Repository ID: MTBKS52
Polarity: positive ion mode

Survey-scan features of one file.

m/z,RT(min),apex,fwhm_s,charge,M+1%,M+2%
140.995,10.45,1.6e1,5,-,-,-
141.958,10.46,4.1e1,9,-,-,-
154.984,10.47,1.9e1,5,-,-,-
128.948,10.48,4.3e1,11,-,-,-
412.198,10.48,1.6e1,7,-,-,-
521.266,10.49,3.5e1,5,-,-,-
731.284,10.50,4.9e1,6,-,-,-
382.254,10.50,2.1e1,3,-,-,-
336.265,10.51,2.3e1,4,-,-,-
367.635,10.51,1.5e1,3,-,-,-
354.265,10.52,6.1e1,11,-,-,-
139.985,10.52,2.8e1,4,-,-,-
111.975,10.54,2.3e1,7,-,-,-
732.274,10.54,2.1e1,6,-,-,-
368.142,10.55,1.8e1,7,-,-,-
139.989,10.56,2.3e1,4,-,-,-
695.391,10.57,4.4e1,16,-,-,-
115.962,10.57,2.4e1,28,-,-,-
515.310,10.57,2.1e1,7,-,-,-
261.219,10.58,4.6e1,9,-,-,-
731.276,10.59,6.1e1,32,-,-,-
184.978,10.59,1.8e1,4,-,-,-
243.205,10.60,1.6e1,8,-,-,-
261.215,10.61,4.8e1,13,-,-,-
452.235,10.61,2.3e1,8,-,-,-
169.975,10.61,1.5e1,3,-,-,-
701.330,10.62,3.8e1,4,-,-,-
492.264,10.62,3.5e1,19,-,-,-
540.289,10.62,3.2e1,18,-,-,-
139.984,10.63,3.2e1,6,-,-,-
497.301,10.64,2.4e1,6,-,-,-
515.310,10.65,2.0e1,5,-,-,-
275.196,10.65,2.0e1,6,-,-,-
157.079,10.65,1.5e1,6,-,-,-
477.273,10.68,7.2e1,15,-,-,-
112.956,10.68,1.5e1,14,-,-,-
111.515,10.69,1.9e1,4,-,-,-
367.139,10.70,3.2e1,6,-,-,-
354.272,10.71,4.2e1,3,-,-,-
141.956,10.72,4.2e1,16,-,-,-
111.980,10.73,2.5e1,8,-,-,-
520.284,10.76,6.7e1,3,-,-,-
128.952,10.76,3.6e1,4,-,-,-
130.963,10.76,3.0e1,4,-,-,-
157.079,10.81,1.9e1,5,-,-,-
111.517,10.82,2.4e1,30,-,-,-
143.958,10.83,2.6e1,19,-,-,-
492.260,10.83,2.2e1,5,-,-,-
186.955,10.84,4.6e1,7,-,-,-
113.962,10.86,5.0e1,39,-,-,-
113.014,10.87,1.8e1,7,-,-,-
184.979,10.89,2.7e1,9,-,-,-
140.994,10.89,1.9e1,11,-,-,-
128.950,10.91,4.1e1,15,-,-,-
130.964,10.91,3.1e1,22,-,-,-
317.200,10.91,1.8e1,3,-,-,-
141.959,10.93,5.0e1,10,-,-,-
139.985,10.93,3.6e1,15,-,-,-
111.515,10.93,2.2e1,5,-,-,-
169.974,10.94,1.7e1,8,-,-,-
110.015,10.95,3.8e1,53,-,-,-
577.273,10.95,3.6e1,3,-,-,-
348.128,10.96,2.1e1,6,-,-,-
111.518,11.01,2.4e1,15,-,-,-
111.982,11.02,2.0e1,7,-,-,-
154.985,11.04,2.3e1,5,-,-,-
112.962,11.04,1.7e1,4,-,-,-
182.976,11.04,1.6e1,4,-,-,-
558.150,11.06,4.5e1,4,-,-,-
259.203,11.06,2.0e1,5,-,-,-
113.010,11.09,2.1e1,5,-,-,-
141.956,11.10,3.9e1,10,-,-,-
500.282,11.10,1.9e1,3,-,-,-
506.246,11.11,4.2e1,5,-,-,-
528.236,11.11,4.1e1,6,-,-,-
111.977,11.11,2.4e1,6,-,-,-
469.223,11.12,4.7e1,3,1,22,-
128.952,11.12,3.5e1,8,-,-,-
461.184,11.12,1.5e1,4,-,-,-
186.959,11.13,3.5e1,5,-,-,-
241.880,11.13,1.7e1,7,-,-,-
600.171,11.13,1.4e1,4,-,-,-
559.150,11.14,4.3e1,5,-,-,-
113.962,11.16,4.7e1,30,-,-,-
982.515,11.16,3.0e1,4,-,-,-
561.283,11.16,1.9e1,3,-,-,-
561.163,11.17,3.6e1,11,-,-,-
159.963,11.17,1.6e1,7,-,-,-
637.212,11.19,1.5e1,3,-,-,-
558.161,11.20,4.1e1,9,-,-,-
469.225,11.20,3.8e1,7,-,-,-
602.250,11.20,2.2e1,3,-,-,-
1009.482,11.20,1.8e1,5,-,-,-
488.239,11.20,2.9e1,9,-,-,-
500.262,11.20,2.9e1,2,-,-,-
113.013,11.20,1.5e1,5,-,-,-
528.222,11.21,3.2e1,6,-,-,-
619.247,11.22,2.8e1,5,1,57,-
559.160,11.22,2.6e1,3,-,-,-
982.515,11.22,2.5e1,3,-,-,-
561.252,11.24,3.6e1,6,-,-,-
140.993,11.24,1.9e1,9,-,-,-
633.185,11.25,5.4e1,11,-,-,-
452.236,11.25,4.8e1,7,-,-,-
141.953,11.25,3.8e1,5,-,-,-
523.293,11.26,5.6e1,3,-,-,-
412.198,11.26,2.8e1,6,-,-,-
601.254,11.26,5.4e1,9,-,-,-
139.986,11.26,3.4e1,24,-,-,-
184.981,11.26,2.9e1,7,-,-,-
338.270,11.26,1.9e1,10,-,-,-
412.206,11.27,3.1e1,5,-,-,-
128.944,11.27,2.9e1,6,-,-,-
637.190,11.27,2.6e1,5,-,-,-
240.092,11.27,2.4e1,5,-,-,-
580.273,11.29,5.8e1,12,-,-,-
619.236,11.29,3.1e1,7,-,-,-
335.247,11.30,3.8e1,3,-,-,-
143.957,11.30,3.1e1,8,-,-,-
115.963,11.30,2.1e1,32,-,-,-
635.188,11.31,4.9e1,15,-,-,-
601.245,11.31,4.8e1,4,-,-,-
581.265,11.31,3.3e1,7,-,-,-
261.217,11.31,3.9e1,3,-,-,-
497.305,11.32,5.1e1,5,-,-,-
596.300,11.32,2.0e1,4,-,-,-
113.013,11.32,1.8e1,6,-,-,-
634.174,11.32,1.6e1,4,-,-,-
337.269,11.35,7.2e1,12,-,-,-
542.304,11.35,6.9e1,6,-,-,-
633.195,11.35,3.9e1,4,-,-,-
636.188,11.35,2.4e1,15,-,-,-
143.960,11.35,2.3e1,5,-,-,-
521.811,11.35,1.8e1,5,-,-,-
488.237,11.36,4.5e1,3,-,-,-
355.273,11.36,1.5e1,5,-,-,-
261.218,11.36,4.2e1,3,-,-,-
469.217,11.37,7.7e1,4,-,-,-
169.969,11.37,1.7e1,6,-,-,-
182.980,11.37,1.6e1,3,-,-,-
482.308,11.38,4.1e1,4,-,-,-
184.981,11.38,2.5e1,6,-,-,-
524.265,11.38,2.4e1,4,-,-,-
634.191,11.38,2.0e1,7,-,-,-
140.994,11.38,1.6e1,11,-,-,-
507.258,11.39,5.8e1,5,-,-,-
543.320,11.39,2.7e1,4,-,-,-
637.175,11.39,2.6e1,5,-,-,-
530.243,11.40,2.0e1,5,-,-,-
240.089,11.40,1.8e1,4,-,-,-
632.192,11.41,3.7e1,5,-,-,-
288.618,11.41,1.6e1,4,-,-,-
460.269,11.42,3.2e1,4,-,-,-
287.619,11.42,1.8e1,5,-,-,-
241.885,11.43,1.8e1,4,-,-,-
309.201,11.44,1.4e1,4,-,-,-
460.281,11.45,3.1e1,7,-,-,-
143.959,11.45,2.7e1,10,-,-,-
984.531,11.45,1.8e1,7,-,-,-
488.234,11.47,6.0e1,7,-,-,-
505.246,11.47,4.2e1,10,-,-,-
259.205,11.47,2.8e1,8,-,-,-
839.475,11.47,1.5e1,3,-,-,-
1026.525,11.47,1.5e1,8,-,-,-
500.260,11.47,3.6e1,5,-,-,-
508.267,11.47,2.6e1,4,-,-,-
111.517,11.47,2.5e1,11,-,-,-
452.236,11.48,5.1e1,12,-,-,-
412.201,11.48,2.8e1,9,-,-,-
112.517,11.48,1.5e1,4,-,-,-
354.265,11.49,4.7e1,3,-,-,-
287.622,11.49,2.6e1,13,-,-,-
569.219,11.50,2.3e1,4,-,-,-
1051.581,11.51,2.7e1,3,-,-,-
560.165,11.51,2.5e1,4,-,-,-
982.537,11.51,1.5e1,7,-,-,-
558.163,11.52,3.4e1,11,-,-,-
530.250,11.52,1.9e1,5,-,-,-
112.513,11.52,1.5e1,4,-,-,-
111.514,11.53,2.4e1,5,-,-,-
113.012,11.53,1.5e1,3,-,-,-
507.264,11.53,6.4e1,12,-,-,-
528.238,11.53,2.4e1,6,-,-,-
488.239,11.54,5.7e1,5,-,-,-
130.966,11.54,1.6e1,7,-,-,-
401.269,11.54,1.5e1,5,-,-,-
532.333,11.55,6.7e1,5,-,-,-
262.218,11.55,1.9e1,4,-,-,-
543.289,11.56,4.5e1,5,-,-,-
452.231,11.56,4.5e1,6,-,-,-
568.225,11.56,3.9e1,3,-,-,-
334.248,11.56,2.8e1,4,-,-,-
1051.602,11.57,4.2e1,8,-,-,-
601.248,11.57,3.1e1,8,-,-,-
508.260,11.57,2.3e1,4,-,-,-
243.209,11.57,2.1e1,9,-,-,-
839.458,11.57,1.7e1,9,-,-,-
261.214,11.58,7.5e1,6,-,-,-
480.291,11.58,4.2e1,6,-,-,-
505.234,11.58,3.3e1,3,-,-,-
184.980,11.58,2.8e1,7,-,-,-
261.219,11.58,7.1e1,11,-,-,-
619.260,11.58,5.8e1,12,-,-,-
141.954,11.58,3.3e1,8,-,-,-
560.382,11.58,2.6e1,4,-,-,-
992.585,11.58,1.9e1,3,-,-,-
500.265,11.59,3.3e1,7,-,-,-
560.353,11.59,2.0e1,5,-,-,-
186.958,11.60,3.3e1,3,-,-,-
453.243,11.61,1.5e1,3,-,-,-
158.958,11.62,5.7e1,6,-,-,-
110.015,11.62,3.0e1,14,-,-,-
182.976,11.62,1.8e1,5,-,-,-
286.116,11.64,1.4e1,3,-,-,-
143.957,11.64,2.5e1,6,-,-,-
543.306,11.64,2.4e1,3,-,-,-
597.291,11.65,6.0e1,10,-,-,-
130.963,11.68,2.4e1,10,-,-,-
619.273,11.69,6.4e1,9,-,-,-
280.225,11.69,2.2e1,5,-,-,-
113.009,11.69,1.9e1,10,-,-,-
111.518,11.71,2.8e1,13,-,-,-
113.013,11.71,1.6e1,9,-,-,-
140.990,11.72,2.9e1,7,-,-,-
115.964,11.72,2.3e1,4,-,-,-
128.950,11.73,3.7e1,15,-,-,-
145.952,11.73,1.4e1,7,-,-,-
241.874,11.74,2.0e1,4,-,-,-
186.956,11.75,3.3e1,2,-,-,-
100.011,11.75,1.5e1,6,-,-,-
280.229,11.76,3.3e1,7,-,-,-
113.961,11.77,4.9e1,17,-,-,-
110.016,11.77,3.2e1,12,-,-,-
520.330,11.77,3.1e1,3,-,-,-
454.278,11.79,3.0e1,4,-,-,-
507.263,11.82,2.7e1,4,-,-,-
111.979,11.82,1.9e1,4,-,-,-
157.077,11.82,1.5e1,4,-,-,-
117.956,11.82,1.4e1,3,-,-,-
140.994,11.85,2.4e1,4,-,-,-
165.977,11.85,1.6e1,4,-,-,-
507.274,11.86,3.4e1,10,-,-,-
415.216,11.87,2.1e1,6,-,-,-
433.230,11.91,5.1e1,15,-,-,-
141.960,11.91,4.6e1,6,-,-,-
128.946,11.91,2.8e1,8,-,-,-
158.959,11.92,6.6e1,22,-,-,-
433.224,11.92,5.7e1,10,-,-,-
113.963,11.92,4.3e1,8,-,-,-
839.480,11.92,1.6e1,8,-,-,-
186.954,11.93,3.4e1,6,-,-,-
471.236,11.93,2.5e1,6,-,-,-
140.949,11.93,1.5e1,7,-,-,-
529.241,11.94,3.7e1,9,-,-,-
154.971,11.95,2.8e1,9,-,-,-
507.256,11.97,2.4e1,2,-,-,-
528.397,11.97,5.8e1,12,-,-,-
433.230,11.97,5.1e1,15,-,-,-
141.956,11.97,4.3e1,5,-,-,-
110.015,11.97,3.7e1,44,-,-,-
454.366,11.98,4.3e1,4,-,-,-
441.345,11.98,2.7e1,3,-,-,-
140.994,11.98,2.4e1,3,-,-,-
533.362,12.00,6.4e1,13,-,-,-
130.960,12.00,2.0e1,6,-,-,-
314.229,12.01,4.0e1,3,-,-,-
498.394,12.01,4.0e1,6,-,-,-
269.201,12.01,3.4e1,11,-,-,-
241.883,12.01,1.9e1,5,-,-,-
184.982,12.02,3.9e1,19,-,-,-
447.323,12.02,1.6e1,3,-,-,-
423.324,12.03,6.5e1,13,-,-,-
366.320,12.03,6.5e1,4,-,-,-
424.353,12.03,4.5e1,3,-,-,-
485.375,12.03,3.7e1,12,-,-,-
468.370,12.03,2.5e1,6,-,-,-
322.285,12.03,2.3e1,5,-,-,-
130.964,12.03,2.1e1,8,-,-,-
113.961,12.04,4.2e1,15,-,-,-
128.950,12.04,2.5e1,8,-,-,-
112.512,12.04,2.1e1,20,-,-,-
616.454,12.04,1.7e1,9,-,-,-
529.405,12.04,1.7e1,6,-,-,-
411.337,12.04,1.6e1,7,-,-,-
143.959,12.05,3.2e1,5,-,-,-
291.246,12.06,6.3e1,10,-,-,-
577.384,12.07,2.8e1,5,-,-,-
145.954,12.07,1.5e1,4,-,-,-
277.184,12.08,4.3e1,4,-,-,-
533.348,12.08,3.6e1,4,-,-,-
141.962,12.09,5.4e1,7,-,-,-
619.275,12.09,1.9e1,10,-,-,-
145.949,12.10,2.0e1,5,-,-,-
113.014,12.11,2.1e1,3,-,-,-
489.329,12.12,7.1e1,4,-,-,-
459.315,12.12,5.4e1,14,-,-,-
580.277,12.12,1.5e1,7,-,-,-
379.294,12.13,8.1e1,3,-,-,-
598.272,12.13,2.6e1,3,-,-,-
424.351,12.15,3.5e1,3,-,-,-
352.303,12.16,1.9e1,3,-,-,-
518.310,12.17,6.8e1,5,-,-,-
157.079,12.17,2.0e1,4,-,-,-
393.314,12.18,3.0e1,4,-,-,-
480.307,12.18,2.9e1,5,-,-,-
115.962,12.18,2.8e1,30,-,-,-
537.321,12.18,2.1e1,4,-,-,-
433.240,12.19,3.3e1,2,-,-,-
598.259,12.19,2.2e1,6,-,-,-
113.012,12.19,1.9e1,4,-,-,-
186.968,12.20,3.0e1,2,-,-,-
493.299,12.20,2.8e1,7,-,-,-
544.333,12.21,2.2e1,5,-,-,-
416.307,12.21,1.8e1,4,-,-,-
128.950,12.22,2.3e1,5,-,-,-
140.996,12.22,2.3e1,6,-,-,-
494.311,12.22,1.5e1,7,-,-,-
405.261,12.23,2.9e1,7,-,-,-
597.290,12.23,2.2e1,5,-,-,-
130.964,12.23,1.9e1,7,-,-,-
524.333,12.24,2.1e1,3,-,-,-
305.262,12.24,1.6e1,4,-,-,-
158.957,12.26,4.9e1,4,-,-,-
125.967,12.26,2.0e1,4,-,-,-
145.952,12.28,2.4e1,7,-,-,-
449.280,12.28,2.3e1,5,-,-,-
480.294,12.28,1.7e1,4,-,-,-
128.946,12.29,2.9e1,4,-,-,-
115.963,12.30,2.7e1,6,-,-,-
519.323,12.30,1.6e1,5,-,-,-
100.009,12.30,1.6e1,11,-,-,-
139.985,12.31,5.1e1,46,-,-,-
335.250,12.31,4.6e1,8,-,-,-
101.069,12.32,1.6e1,15,-,-,-
158.961,12.34,4.9e1,14,-,-,-
115.960,12.34,2.1e1,5,-,-,-
371.268,12.35,5.3e1,4,-,-,-
113.964,12.36,3.4e1,5,-,-,-
115.963,12.37,3.5e1,11,-,-,-
366.368,12.39,2.6e1,5,-,-,-
184.982,12.40,4.3e1,18,-,-,-
113.013,12.41,2.6e1,13,-,-,-
128.950,12.41,2.2e1,12,-,-,-
157.080,12.41,1.9e1,6,-,-,-
455.205,12.41,1.6e1,4,-,-,-
140.952,12.41,1.5e1,8,-,-,-
433.223,12.41,1.5e1,4,-,-,-
139.986,12.42,6.9e1,27,-,-,-
130.967,12.43,1.5e1,5,-,-,-
113.961,12.44,3.7e1,20,-,-,-
112.517,12.44,2.1e1,6,-,-,-
141.960,12.46,5.0e1,6,-,-,-
165.985,12.46,1.8e1,7,-,-,-
481.306,12.46,1.5e1,5,-,-,-
157.085,12.47,1.9e1,3,-,-,-
366.369,12.48,3.0e1,10,-,-,-
145.952,12.48,2.0e1,4,-,-,-
182.960,12.49,2.7e1,8,-,-,-
140.994,12.50,3.1e1,12,-,-,-
138.971,12.51,1.7e1,7,-,-,-
100.506,12.51,5.4e1,59,-,-,-
480.296,12.51,3.3e1,5,-,-,-
112.515,12.51,2.5e1,13,-,-,-
186.959,12.52,5.0e1,4,-,-,-
517.363,12.53,4.3e1,7,-,-,-
561.386,12.54,2.8e1,9,-,-,-
243.883,12.54,2.0e1,7,-,-,-
145.956,12.54,1.8e1,6,-,-,-
142.984,12.55,1.7e1,10,-,-,-
301.137,12.57,4.4e1,10,-,-,-
149.020,12.57,2.4e1,5,-,-,-
451.352,12.57,1.8e1,4,-,-,-
149.023,12.58,3.1e1,8,-,-,-
141.960,12.59,5.1e1,7,-,-,-
115.964,12.59,3.8e1,12,-,-,-
110.016,12.59,3.2e1,5,-,-,-
100.006,12.59,1.8e1,8,-,-,-
128.950,12.60,1.8e1,10,-,-,-
158.958,12.61,4.3e1,8,-,-,-
182.959,12.61,3.0e1,4,-,-,-
517.363,12.62,5.5e1,6,1,34,-
474.333,12.62,1.9e1,7,-,-,-
140.951,12.62,1.5e1,4,-,-,-
523.346,12.62,5.0e1,4,-,-,-
145.945,12.62,2.3e1,4,-,-,-
101.067,12.65,2.4e1,8,-,-,-
130.965,12.66,1.6e1,6,-,-,-
512.405,12.68,3.2e1,8,-,-,-
110.014,12.68,3.1e1,4,-,-,-
141.956,12.68,4.4e1,8,-,-,-
182.975,12.69,2.8e1,6,-,-,-
241.881,12.69,2.6e1,5,-,-,-
149.019,12.69,1.9e1,3,-,-,-
469.383,12.69,1.5e1,3,-,-,-
468.386,12.70,3.5e1,8,-,-,-
366.371,12.70,1.8e1,9,-,-,-
473.339,12.72,8.2e1,4,-,-,-
158.963,12.72,3.8e1,8,-,-,-
186.965,12.72,3.5e1,9,-,-,-
407.327,12.72,2.5e1,12,-,-,-
